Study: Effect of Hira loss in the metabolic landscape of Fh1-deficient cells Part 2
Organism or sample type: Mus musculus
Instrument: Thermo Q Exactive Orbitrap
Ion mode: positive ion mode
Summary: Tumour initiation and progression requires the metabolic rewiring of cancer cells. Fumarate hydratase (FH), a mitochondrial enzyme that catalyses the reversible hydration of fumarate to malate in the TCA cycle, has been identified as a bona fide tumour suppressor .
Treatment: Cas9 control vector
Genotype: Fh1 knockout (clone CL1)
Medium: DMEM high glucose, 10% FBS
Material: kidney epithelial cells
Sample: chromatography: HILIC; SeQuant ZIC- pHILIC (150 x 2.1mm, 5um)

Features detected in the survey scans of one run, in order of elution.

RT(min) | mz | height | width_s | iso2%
6.68 | 116.086 | 4.5e5 | 9 | -
6.68 | 180.159 | 1.9e5 | 83 | -
6.68 | 445.072 | 1.2e5 | 8 | -
6.70 | 282.119 | 7.4e5 | 20 | -
6.70 | 442.071 | 5.7e5 | 29 | -
6.70 | 116.106 | 2.9e5 | 10 | -
6.70 | 446.065 | 2.1e5 | 24 | -
6.70 | 116.079 | 1.3e5 | 16 | -
6.72 | 116.037 | 3.5e5 | 14 | -
6.72 | 355.205 | 1.8e5 | 14 | -
6.74 | 98.984 | 5.6e5 | 16 | -
6.74 | 116.058 | 4.9e5 | 5 | -
6.74 | 116.092 | 1.4e5 | 9 | -
6.74 | 260.197 | 1.2e5 | 28 | -
6.76 | 125.107 | 1.5e5 | 65 | -
6.82 | 549.070 | 1.6e5 | 24 | -
6.84 | 88.076 | 6.2e5 | 33 | -
6.86 | 146.081 | 7.9e5 | 9 | -
6.89 | 118.123 | 1.6e5 | 19 | -
6.91 | 332.185 | 2.5e5 | 74 | -
6.93 | 88.076 | 6.1e5 | 24 | -
6.99 | 342.202 | 2.6e5 | 29 | -
6.99 | 335.985 | 1.5e5 | 33 | -
6.99 | 253.180 | 1.2e5 | 43 | -
7.01 | 146.081 | 1.1e6 | 16 | -
7.01 | 136.076 | 9.6e5 | 47 | -
7.01 | 405.201 | 1.4e5 | 21 | -
7.03 | 134.081 | 8.5e5 | 28 | -
7.03 | 98.984 | 5.7e5 | 21 | -
7.03 | 298.097 | 3.7e5 | 56 | -
7.03 | 212.011 | 1.5e5 | 25 | -
7.05 | 423.183 | 1.0e6 | 31 | 8
7.05 | 212.112 | 1.6e5 | 6 | -
7.05 | 229.155 | 1.2e5 | 25 | -
7.08 | 114.091 | 1.2e6 | 45 | -
7.08 | 315.158 | 7.2e5 | 26 | -
7.10 | 165.055 | 9.6e5 | 5 | -
7.10 | 401.195 | 2.2e5 | 20 | -
7.14 | 122.081 | 3.9e5 | 5 | -
7.16 | 114.091 | 1.1e6 | 10 | -
7.16 | 185.128 | 1.2e5 | 44 | -
7.18 | 262.144 | 1.2e5 | 14 | -
7.20 | 128.071 | 8.3e5 | 7 | -
7.20 | 99.055 | 1.8e5 | 84 | -
7.20 | 212.073 | 1.2e5 | 15 | -
7.22 | 147.044 | 8.6e5 | 6 | -
7.22 | 189.123 | 4.5e5 | 31 | -
7.22 | 244.129 | 4.1e5 | 61 | -
7.22 | 292.035 | 2.8e5 | 31 | -
7.22 | 401.247 | 1.7e5 | 58 | -
7.22 | 280.165 | 1.3e5 | 29 | -
7.22 | 128.107 | 1.2e5 | 14 | -
7.24 | 98.984 | 5.8e5 | 9 | -
7.24 | 339.621 | 3.1e5 | 17 | -
7.24 | 212.009 | 2.5e5 | 22 | -
7.24 | 226.107 | 1.2e5 | 9 | -
7.26 | 333.169 | 5.3e5 | 19 | -
7.26 | 212.012 | 2.6e5 | 32 | -
7.26 | 382.200 | 2.4e5 | 39 | -
7.28 | 212.103 | 7.9e5 | 32 | -
7.30 | 193.095 | 9.9e5 | 39 | -
7.30 | 212.106 | 9.2e5 | 35 | -
7.30 | 79.021 | 8.9e5 | 7 | -
7.30 | 212.125 | 2.5e5 | 29 | -
7.30 | 212.054 | 1.3e5 | 7 | -
7.33 | 212.084 | 9.3e5 | 56 | -
7.33 | 236.073 | 4.1e5 | 30 | -
7.33 | 210.113 | 1.4e5 | 29 | -
7.33 | 116.107 | 1.3e5 | 5 | -
7.33 | 354.036 | 1.2e5 | 20 | -
7.35 | 114.091 | 1.1e6 | 43 | -
7.35 | 203.103 | 6.0e5 | 59 | -
7.35 | 98.984 | 5.9e5 | 6 | -
7.35 | 386.146 | 2.3e5 | 15 | -
7.35 | 168.069 | 1.7e5 | 24 | -
7.35 | 110.060 | 1.5e5 | 10 | -
7.35 | 139.050 | 1.3e5 | 14 | -
7.37 | 213.094 | 7.0e5 | 54 | -
7.37 | 256.165 | 2.2e5 | 54 | -
7.37 | 244.079 | 1.2e5 | 12 | -
7.39 | 136.062 | 3.8e5 | 34 | -
7.39 | 174.992 | 2.8e5 | 127 | -
7.39 | 147.076 | 1.7e5 | 38 | -
7.39 | 391.101 | 1.5e5 | 17 | -
7.39 | 246.133 | 1.4e5 | 41 | -
7.39 | 503.123 | 1.4e5 | 30 | -
7.39 | 144.065 | 1.3e5 | 5 | -
7.39 | 227.139 | 1.2e5 | 12 | -
7.39 | 252.048 | 1.2e5 | 10 | -
7.41 | 250.051 | 1.1e6 | 31 | -
7.41 | 212.087 | 1.0e6 | 51 | -
7.41 | 420.213 | 4.3e5 | 24 | -
7.41 | 212.109 | 4.1e5 | 49 | -
7.41 | 212.129 | 3.3e5 | 22 | -
7.41 | 275.103 | 2.7e5 | 36 | -
7.41 | 209.069 | 2.6e5 | 25 | -
7.41 | 536.165 | 2.3e5 | 204 | -
7.41 | 97.028 | 1.8e5 | 15 | -
7.41 | 329.159 | 1.7e5 | 7 | -
7.41 | 162.076 | 1.5e5 | 15 | -
